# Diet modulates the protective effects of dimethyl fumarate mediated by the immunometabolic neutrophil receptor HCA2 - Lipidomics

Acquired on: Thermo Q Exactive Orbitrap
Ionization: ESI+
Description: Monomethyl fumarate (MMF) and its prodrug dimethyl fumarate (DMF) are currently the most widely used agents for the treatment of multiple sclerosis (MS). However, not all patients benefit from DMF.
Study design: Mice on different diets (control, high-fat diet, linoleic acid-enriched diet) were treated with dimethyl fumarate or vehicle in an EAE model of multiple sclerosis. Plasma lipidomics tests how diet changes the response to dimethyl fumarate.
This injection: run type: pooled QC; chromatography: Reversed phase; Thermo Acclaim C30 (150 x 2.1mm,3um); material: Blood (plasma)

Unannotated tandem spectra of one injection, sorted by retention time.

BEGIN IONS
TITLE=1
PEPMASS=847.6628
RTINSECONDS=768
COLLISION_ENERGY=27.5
184.074 100
91.953 36
91.948 13
651.927 10
223.869 10
287.027 10
103.118 9
175.091 9
272.982 9
112.040 8
126.037 8
85.025 7
END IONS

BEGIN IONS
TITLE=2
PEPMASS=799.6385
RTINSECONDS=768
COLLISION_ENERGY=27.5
184.074 100
185.078 14
91.951 10
END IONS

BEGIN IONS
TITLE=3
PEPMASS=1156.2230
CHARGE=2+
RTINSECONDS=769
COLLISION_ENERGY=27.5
1171.782 100
184.074 60
810.597 53
627.537 51
1172.801 45
1483.818 36
751.529 33
1669.478 33
1146.133 30
1810.000 29
1649.417 26
1766.510 26
1500.880 26
832.018 25
621.454 23
702.980 22
355.030 21
352.067 19
END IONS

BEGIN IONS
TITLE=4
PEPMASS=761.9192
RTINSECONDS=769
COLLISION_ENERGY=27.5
184.074 100
185.077 10
86.097 4
END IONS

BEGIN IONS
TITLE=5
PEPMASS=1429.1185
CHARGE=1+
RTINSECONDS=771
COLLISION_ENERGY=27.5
627.534 100
146.982 98
751.528 54
810.601 51
605.550 40
540.882 6
219.852 6
1385.496 6
156.186 5
392.682 5
363.689 5
409.198 5
225.135 5
END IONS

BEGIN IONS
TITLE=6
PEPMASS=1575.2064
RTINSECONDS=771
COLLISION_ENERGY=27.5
184.074 100
146.982 7
627.540 5
END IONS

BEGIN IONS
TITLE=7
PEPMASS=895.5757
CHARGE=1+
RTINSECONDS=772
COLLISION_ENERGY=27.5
146.982 100
91.952 68
627.537 66
810.592 42
751.519 39
86.097 36
605.546 20
398.774 16
82.921 12
207.838 12
274.145 12
END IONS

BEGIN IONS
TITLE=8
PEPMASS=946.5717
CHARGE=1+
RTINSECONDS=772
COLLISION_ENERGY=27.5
146.982 100
627.534 75
91.953 52
810.604 39
751.523 31
86.097 28
605.548 21
352.777 7
90.924 7
378.950 7
87.043 6
END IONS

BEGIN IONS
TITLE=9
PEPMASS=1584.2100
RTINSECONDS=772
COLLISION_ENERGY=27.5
184.074 100
627.543 28
146.982 25
751.533 24
810.600 21
598.558 14
722.551 13
198.090 13
605.550 12
628.541 11
418.434 9
305.684 8
117.922 6
114.990 6
176.432 5
END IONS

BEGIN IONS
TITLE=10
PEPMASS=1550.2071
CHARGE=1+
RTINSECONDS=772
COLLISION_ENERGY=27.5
184.074 100
END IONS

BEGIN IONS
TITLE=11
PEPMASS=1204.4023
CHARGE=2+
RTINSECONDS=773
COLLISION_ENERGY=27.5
627.534 100
810.601 92
751.527 74
811.604 32
605.552 29
628.537 28
752.532 21
606.556 8
467.256 4
198.090 4
END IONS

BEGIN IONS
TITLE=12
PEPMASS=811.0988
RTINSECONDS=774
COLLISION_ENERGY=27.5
146.982 100
627.534 37
86.097 30
184.074 21
605.552 18
751.526 9
91.951 7
END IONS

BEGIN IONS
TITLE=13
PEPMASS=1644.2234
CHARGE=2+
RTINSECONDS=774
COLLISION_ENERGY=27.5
810.602 100
627.533 47
751.524 45
774.577 40
833.657 31
650.588 29
811.607 22
605.554 22
2162.104 10
1469.652 9
1107.640 8
1855.732 8
1613.657 8
1315.660 8
500.971 7
558.732 7
440.529 6
496.789 6
END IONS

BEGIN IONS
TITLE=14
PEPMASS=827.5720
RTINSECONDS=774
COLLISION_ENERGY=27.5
184.074 100
162.956 14
185.077 12
86.097 9
END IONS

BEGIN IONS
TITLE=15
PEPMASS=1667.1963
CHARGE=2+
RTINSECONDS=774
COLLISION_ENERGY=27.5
810.601 100
627.534 55
811.605 55
751.528 49
752.531 28
628.538 23
605.551 16
1599.213 6
606.555 5
END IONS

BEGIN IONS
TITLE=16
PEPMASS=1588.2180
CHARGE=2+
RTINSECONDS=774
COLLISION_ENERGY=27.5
810.599 100
627.535 66
751.527 53
811.605 44
788.620 42
504.346 29
628.534 27
605.555 25
752.531 22
789.624 18
506.365 12
1577.202 10
1193.905 9
606.558 8
3126.557 6
812.622 6
1956.822 6
753.532 6
END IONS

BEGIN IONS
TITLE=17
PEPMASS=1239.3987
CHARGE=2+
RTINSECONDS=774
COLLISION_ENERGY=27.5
810.601 100
627.534 78
751.527 69
811.604 59
628.537 45
752.530 40
605.553 25
606.552 15
812.609 13
629.542 6
753.539 5
END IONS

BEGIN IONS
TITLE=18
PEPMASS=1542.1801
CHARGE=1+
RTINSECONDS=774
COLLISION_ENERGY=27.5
184.074 100
END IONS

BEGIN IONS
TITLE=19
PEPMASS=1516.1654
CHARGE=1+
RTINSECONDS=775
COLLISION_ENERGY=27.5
184.074 100
942.293 9
1358.548 8
683.400 7
145.049 7
146.982 7
284.173 7
262.843 7
291.720 7
213.643 6
500.515 6
257.079 6
139.244 6
246.989 6
END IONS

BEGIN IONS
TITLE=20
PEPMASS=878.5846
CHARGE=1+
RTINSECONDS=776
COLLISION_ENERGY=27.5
146.982 100
627.534 70
86.097 34
751.527 31
810.601 31
605.552 25
END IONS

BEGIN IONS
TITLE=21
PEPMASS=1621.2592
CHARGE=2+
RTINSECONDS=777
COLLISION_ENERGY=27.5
774.579 100
650.587 88
833.654 61
810.601 48
751.528 35
627.534 35
605.551 9
811.610 5
END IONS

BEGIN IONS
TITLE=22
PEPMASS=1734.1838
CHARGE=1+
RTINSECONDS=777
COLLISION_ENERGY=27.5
810.603 100
627.533 98
751.527 77
146.982 70
811.608 39
605.555 31
628.536 31
752.534 23
1224.500 21
1497.545 20
1393.304 20
744.238 17
825.476 16
351.602 16
198.090 16
525.673 16
374.495 15
302.962 14
END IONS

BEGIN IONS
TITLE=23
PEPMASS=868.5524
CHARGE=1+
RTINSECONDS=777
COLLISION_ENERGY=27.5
146.982 100
627.534 64
91.949 41
751.524 37
86.097 30
810.594 22
605.546 21
91.955 19
509.106 11
215.860 9
88.985 7
END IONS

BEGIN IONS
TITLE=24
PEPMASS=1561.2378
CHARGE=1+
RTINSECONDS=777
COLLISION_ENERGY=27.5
184.074 100
1100.816 12
418.744 9
160.893 7
206.509 7
121.078 5
137.112 5
120.538 5
END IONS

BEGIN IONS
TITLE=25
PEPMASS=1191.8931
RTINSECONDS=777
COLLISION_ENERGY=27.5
146.982 100
91.953 87
627.531 51
86.097 30
751.525 22
601.515 19
810.602 17
795.302 16
266.223 15
90.057 13
400.102 12
285.758 12
END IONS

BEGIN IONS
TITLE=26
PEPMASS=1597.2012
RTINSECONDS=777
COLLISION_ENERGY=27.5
627.534 100
146.982 89
751.534 65
810.604 47
605.555 43
184.074 38
198.090 24
650.576 24
625.521 23
230.041 14
140.512 11
159.756 11
145.774 11
137.402 10
112.755 8
END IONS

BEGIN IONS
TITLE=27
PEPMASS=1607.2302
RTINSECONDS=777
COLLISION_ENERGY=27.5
810.597 100
146.982 93
627.536 91
184.073 89
751.524 77
650.583 48
628.548 47
1009.778 45
1378.057 44
777.196 42
726.109 41
677.462 40
390.024 33
386.750 33
287.192 32
231.406 32
133.475 20
END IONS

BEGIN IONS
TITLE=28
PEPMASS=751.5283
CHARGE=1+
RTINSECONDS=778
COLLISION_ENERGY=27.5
146.982 100
91.951 33
627.531 24
605.551 19
678.880 9
487.490 8
339.672 8
95.086 8
150.827 8
115.112 7
189.031 7
214.274 7
53.932 7
END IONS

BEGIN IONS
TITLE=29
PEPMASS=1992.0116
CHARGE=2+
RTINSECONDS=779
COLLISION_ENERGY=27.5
810.600 100
751.527 60
627.534 57
811.604 34
628.536 22
752.529 16
605.551 16
1598.203 8
1599.230 7
606.560 5
END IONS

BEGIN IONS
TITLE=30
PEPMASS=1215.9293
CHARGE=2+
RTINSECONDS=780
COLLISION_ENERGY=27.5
650.587 100
627.534 67
774.581 65
810.600 63
751.527 53
833.655 32
651.595 25
605.553 24
775.584 23
811.606 20
628.533 19
752.525 12
834.658 10
606.552 5
198.089 4
END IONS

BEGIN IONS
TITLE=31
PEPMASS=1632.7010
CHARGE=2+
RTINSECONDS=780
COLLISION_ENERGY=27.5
810.600 100
751.526 61
627.534 58
811.603 21
752.533 12
605.553 11
628.540 11
1598.216 7
802.639 5
END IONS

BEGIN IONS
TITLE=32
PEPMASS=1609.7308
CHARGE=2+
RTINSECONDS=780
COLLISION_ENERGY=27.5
810.601 100
627.533 68
751.529 61
774.579 53
650.588 50
833.655 31
811.603 25
605.555 20
628.539 14
775.584 13
651.592 12
752.534 12
834.655 10
1654.303 5
1377.457 5
822.615 5
776.578 4
672.120 4
END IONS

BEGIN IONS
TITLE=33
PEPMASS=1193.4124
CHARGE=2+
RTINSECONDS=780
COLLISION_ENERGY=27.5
184.074 100
810.598 33
627.535 28
751.532 20
648.634 13
811.612 13
628.539 11
605.552 9
788.620 9
752.535 8
204.087 7
353.337 7
305.983 7
305.947 6
255.197 5
END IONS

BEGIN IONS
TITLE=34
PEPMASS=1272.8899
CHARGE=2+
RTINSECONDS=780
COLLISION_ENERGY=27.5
810.601 100
627.534 66
751.528 56
811.602 27
752.531 21
605.552 15
628.540 14
508.114 6
1599.196 5
606.552 4
END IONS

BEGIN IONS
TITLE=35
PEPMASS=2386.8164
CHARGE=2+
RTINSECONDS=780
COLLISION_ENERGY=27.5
810.602 100
627.533 51
751.527 49
811.610 23
1598.197 15
605.556 12
752.535 11
628.537 9
3324.785 7
1599.236 7
970.394 6
880.341 6
400.670 5
1212.154 5
830.528 5
334.273 4
END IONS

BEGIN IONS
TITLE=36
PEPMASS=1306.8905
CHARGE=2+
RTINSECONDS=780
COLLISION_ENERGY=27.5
810.601 100
627.535 67
751.524 56
811.608 29
605.556 19
628.539 16
752.535 14
393.487 6
299.035 6
357.479 6
END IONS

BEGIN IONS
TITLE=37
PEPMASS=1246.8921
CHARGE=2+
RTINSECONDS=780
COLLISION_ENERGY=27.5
627.534 100
810.605 91
751.528 52
811.611 45
605.557 38
650.582 37
508.241 27
775.585 22
606.559 20
651.597 20
1092.055 19
1749.212 18
717.107 17
694.293 17
774.570 16
619.682 15
233.639 13
307.667 12
END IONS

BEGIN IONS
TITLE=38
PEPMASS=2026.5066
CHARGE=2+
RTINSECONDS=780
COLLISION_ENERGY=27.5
810.602 100
751.530 58
627.532 43
811.606 28
752.529 17
1598.225 17
605.553 15
1599.129 11
508.042 10
4003.448 10
2677.355 9
628.538 9
2363.260 8
850.581 7
606.556 7
791.044 6
1020.500 6
END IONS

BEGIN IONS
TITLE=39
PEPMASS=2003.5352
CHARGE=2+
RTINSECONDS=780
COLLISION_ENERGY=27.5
810.600 100
627.535 53
751.531 50
811.606 33
650.587 28
774.580 23
833.652 22
628.540 20
752.536 17
605.553 15
775.580 12
3449.662 8
1599.218 8
2613.581 7
2006.194 7
1282.142 7
1525.229 7
1007.513 6
END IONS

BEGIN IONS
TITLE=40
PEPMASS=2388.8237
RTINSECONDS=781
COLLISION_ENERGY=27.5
627.533 100
810.599 68
751.529 49
811.608 47
628.540 47
752.532 36
184.073 32
605.553 20
606.554 19
812.611 16
1881.381 13
1961.435 12
198.089 11
413.958 9
414.380 9
318.367 8
185.999 8
285.634 8
END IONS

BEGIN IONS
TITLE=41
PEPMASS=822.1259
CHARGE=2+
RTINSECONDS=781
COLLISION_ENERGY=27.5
184.074 100
639.531 27
146.982 8
763.525 7
617.553 6
END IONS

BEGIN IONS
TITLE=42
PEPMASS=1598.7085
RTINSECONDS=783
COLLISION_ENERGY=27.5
627.534 100
810.601 65
751.527 64
146.982 63
605.553 35
198.090 8
628.540 5
184.074 5
467.255 4
811.603 4
END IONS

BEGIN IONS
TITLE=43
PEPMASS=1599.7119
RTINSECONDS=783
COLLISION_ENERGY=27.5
627.534 100
146.982 100
628.538 77
184.074 74
811.604 60
751.527 56
810.601 56
752.530 46
605.552 34
606.555 28
198.090 11
467.251 7
END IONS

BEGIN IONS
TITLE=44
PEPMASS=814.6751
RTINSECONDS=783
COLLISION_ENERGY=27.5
184.074 100
185.078 4
END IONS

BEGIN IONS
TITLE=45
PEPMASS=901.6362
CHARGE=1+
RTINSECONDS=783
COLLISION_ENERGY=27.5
650.588 100
774.580 44
86.097 28
91.951 25
146.982 14
833.643 12
650.481 6
552.470 5
403.416 5
END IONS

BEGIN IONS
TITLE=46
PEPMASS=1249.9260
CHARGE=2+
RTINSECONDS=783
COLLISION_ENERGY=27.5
810.601 100
650.588 85
751.528 71
774.578 61
627.531 59
833.655 47
1811.988 19
2139.553 18
337.622 15
449.719 15
605.557 14
443.731 14
491.362 13
263.094 13
292.087 12
225.629 11
END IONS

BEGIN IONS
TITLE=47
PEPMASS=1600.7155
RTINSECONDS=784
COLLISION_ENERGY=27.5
184.074 100
146.982 76
628.537 67
627.536 44
811.602 35
752.529 33
751.526 26
629.542 23
606.557 23
812.610 21
810.598 19
605.554 19
753.532 14
198.089 10
607.560 10
185.078 6
467.258 5
147.986 4
END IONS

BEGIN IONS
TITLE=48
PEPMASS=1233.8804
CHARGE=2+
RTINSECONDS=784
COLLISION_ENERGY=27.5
810.605 100
751.523 84
627.531 78
811.611 48
628.542 34
1785.097 25
2243.813 24
752.529 20
1138.181 19
1202.646 19
1108.153 18
610.207 16
605.561 16
438.826 16
281.309 13
169.025 10
END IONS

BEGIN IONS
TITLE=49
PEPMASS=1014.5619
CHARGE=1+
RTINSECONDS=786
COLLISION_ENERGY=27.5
146.982 100
627.534 94
810.603 88
751.527 85
91.951 44
86.097 38
605.549 35
810.276 9
165.167 9
END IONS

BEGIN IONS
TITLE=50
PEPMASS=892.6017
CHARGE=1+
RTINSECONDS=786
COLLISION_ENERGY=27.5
146.982 100
627.536 79
86.097 34
605.549 29
810.597 28
751.519 26
91.949 17
91.955 15
307.237 9
142.060 8
476.818 7
240.301 7
443.483 7
537.975 7
105.134 7
122.005 6
87.926 6
END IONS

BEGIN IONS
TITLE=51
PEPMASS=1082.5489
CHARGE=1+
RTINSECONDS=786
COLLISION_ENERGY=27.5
627.534 100
810.603 88
146.982 86
751.527 67
91.952 62
86.097 42
605.554 21
234.842 16
214.272 16
895.448 15
456.953 15
216.050 15
101.898 14
108.136 13
80.039 12
END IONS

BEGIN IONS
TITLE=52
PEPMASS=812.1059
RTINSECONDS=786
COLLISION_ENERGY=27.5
184.074 100
146.982 21
86.097 9
628.539 6
END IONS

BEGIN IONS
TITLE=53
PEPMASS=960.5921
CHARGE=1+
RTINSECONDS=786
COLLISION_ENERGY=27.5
91.950 100
146.982 99
627.534 81
751.520 57
86.097 49
605.550 43
810.599 40
91.956 36
197.055 22
684.589 19
345.140 16
END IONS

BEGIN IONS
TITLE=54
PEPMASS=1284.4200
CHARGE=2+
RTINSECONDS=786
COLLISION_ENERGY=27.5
810.601 100
650.588 73
627.538 61
774.581 54
752.536 35
751.526 31
833.655 27
1299.256 26
853.870 24
410.933 23
733.894 21
298.725 21
504.225 20
315.767 18
END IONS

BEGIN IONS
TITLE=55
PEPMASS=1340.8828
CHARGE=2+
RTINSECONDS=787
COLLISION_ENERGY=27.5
810.603 100
627.535 85
751.526 53
2561.002 31
811.614 30
1883.640 27
1202.361 24
255.391 18
244.259 17
221.663 16
260.622 15
213.849 14
188.125 14
229.461 14
END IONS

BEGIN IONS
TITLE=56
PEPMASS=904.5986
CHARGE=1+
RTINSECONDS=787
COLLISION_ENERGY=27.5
146.982 100
653.547 80
91.953 61
86.097 39
631.567 33
836.615 32
777.534 24
349.971 15
388.706 15
297.153 15
143.069 14
END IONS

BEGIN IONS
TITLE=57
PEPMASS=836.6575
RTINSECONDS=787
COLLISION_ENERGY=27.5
146.982 100
184.074 96
653.549 47
86.097 36
631.571 17
777.542 11
91.949 7
81.070 4
END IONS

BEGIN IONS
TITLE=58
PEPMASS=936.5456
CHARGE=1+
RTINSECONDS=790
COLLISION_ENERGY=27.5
146.982 100
91.949 57
86.096 57
810.594 46
627.532 45
751.521 28
END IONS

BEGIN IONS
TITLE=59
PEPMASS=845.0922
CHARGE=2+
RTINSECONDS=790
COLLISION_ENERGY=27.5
785.543 100
661.559 81
1010.372 22
1070.711 21
458.586 19
364.367 15
215.436 14
146.982 11
180.484 11
END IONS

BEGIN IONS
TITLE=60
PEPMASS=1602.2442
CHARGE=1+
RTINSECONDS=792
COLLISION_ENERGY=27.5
184.074 100
1539.871 11
146.981 11
698.940 9
379.508 8
154.190 6
169.063 6
153.260 6
186.122 6
171.156 6
154.225 6
END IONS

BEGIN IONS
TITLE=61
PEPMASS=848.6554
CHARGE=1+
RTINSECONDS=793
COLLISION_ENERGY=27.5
184.074 100
146.983 15
91.953 12
86.097 9
665.542 8
END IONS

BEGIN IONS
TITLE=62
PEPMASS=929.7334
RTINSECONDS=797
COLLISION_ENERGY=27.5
570.549 100
678.549 69
91.951 62
146.982 40
219.177 24
114.046 19
553.544 19
689.735 18
182.854 18
228.288 17
73.891 14
END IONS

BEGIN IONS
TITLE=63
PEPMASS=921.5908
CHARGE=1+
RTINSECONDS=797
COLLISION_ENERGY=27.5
146.982 100
91.949 75
91.955 56
653.545 49
836.614 43
777.538 36
86.096 32
516.993 30
341.225 28
261.820 28
294.916 27
90.894 25
78.882 23
END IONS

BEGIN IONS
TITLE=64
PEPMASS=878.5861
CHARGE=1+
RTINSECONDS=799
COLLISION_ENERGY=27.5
146.982 100
627.534 73
751.527 37
86.097 34
810.602 32
605.552 28
END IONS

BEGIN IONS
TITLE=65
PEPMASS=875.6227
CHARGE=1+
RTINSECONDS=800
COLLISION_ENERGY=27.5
624.570 100
748.561 64
86.097 23
146.982 19
91.949 16
91.954 11
669.060 9
184.074 9
145.114 7
178.111 7
118.838 7
72.950 6
END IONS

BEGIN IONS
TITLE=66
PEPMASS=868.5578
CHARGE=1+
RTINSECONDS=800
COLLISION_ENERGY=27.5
146.983 100
627.531 92
91.949 75
86.097 47
810.598 43
184.074 40
751.526 40
430.978 26
384.956 26
586.459 24
180.105 23
478.113 21
END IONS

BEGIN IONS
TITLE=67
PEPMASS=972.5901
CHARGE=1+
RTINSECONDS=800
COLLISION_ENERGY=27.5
146.982 100
653.549 70
91.953 70
86.097 50
777.534 31
836.603 29
557.240 26
793.682 24
575.058 23
148.945 22
440.451 21
74.032 21
137.074 21
78.938 19
119.975 19
END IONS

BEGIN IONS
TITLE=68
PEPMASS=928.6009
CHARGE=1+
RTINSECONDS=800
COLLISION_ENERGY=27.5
677.551 100
146.982 45
801.541 26
91.949 25
86.097 22
91.955 20
600.581 16
163.834 13
102.960 10
END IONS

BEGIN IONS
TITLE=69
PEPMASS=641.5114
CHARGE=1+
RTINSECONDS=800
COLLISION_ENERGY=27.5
641.516 100
91.953 64
57.070 37
71.086 30
91.948 22
85.101 20
118.924 20
57.034 18
END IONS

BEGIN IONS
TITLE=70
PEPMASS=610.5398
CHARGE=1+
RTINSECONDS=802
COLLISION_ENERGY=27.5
610.542 100
91.952 3
346.335 3
299.259 2
321.240 1
268.301 1
368.318 1
185.103 1
127.053 1
506.087 1
415.888 1
221.138 1
99.908 1
END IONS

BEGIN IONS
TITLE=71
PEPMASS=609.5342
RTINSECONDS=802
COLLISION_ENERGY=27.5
609.535 100
91.950 14
345.331 3
246.208 2
153.973 2
409.219 2
347.222 2
211.966 2
END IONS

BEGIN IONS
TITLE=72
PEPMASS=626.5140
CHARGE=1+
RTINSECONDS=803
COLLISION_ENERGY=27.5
91.953 100
262.254 36
259.439 27
56.588 24
209.402 23
93.098 22
END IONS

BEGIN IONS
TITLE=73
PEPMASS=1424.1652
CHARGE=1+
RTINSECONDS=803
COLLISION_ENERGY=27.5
146.983 100
653.543 82
777.541 44
836.609 37
417.447 35
359.129 29
1198.614 28
643.807 28
END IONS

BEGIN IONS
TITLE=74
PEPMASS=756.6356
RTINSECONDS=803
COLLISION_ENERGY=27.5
184.074 100
91.952 46
586.262 36
626.116 28
329.796 28
97.978 26
78.901 20
END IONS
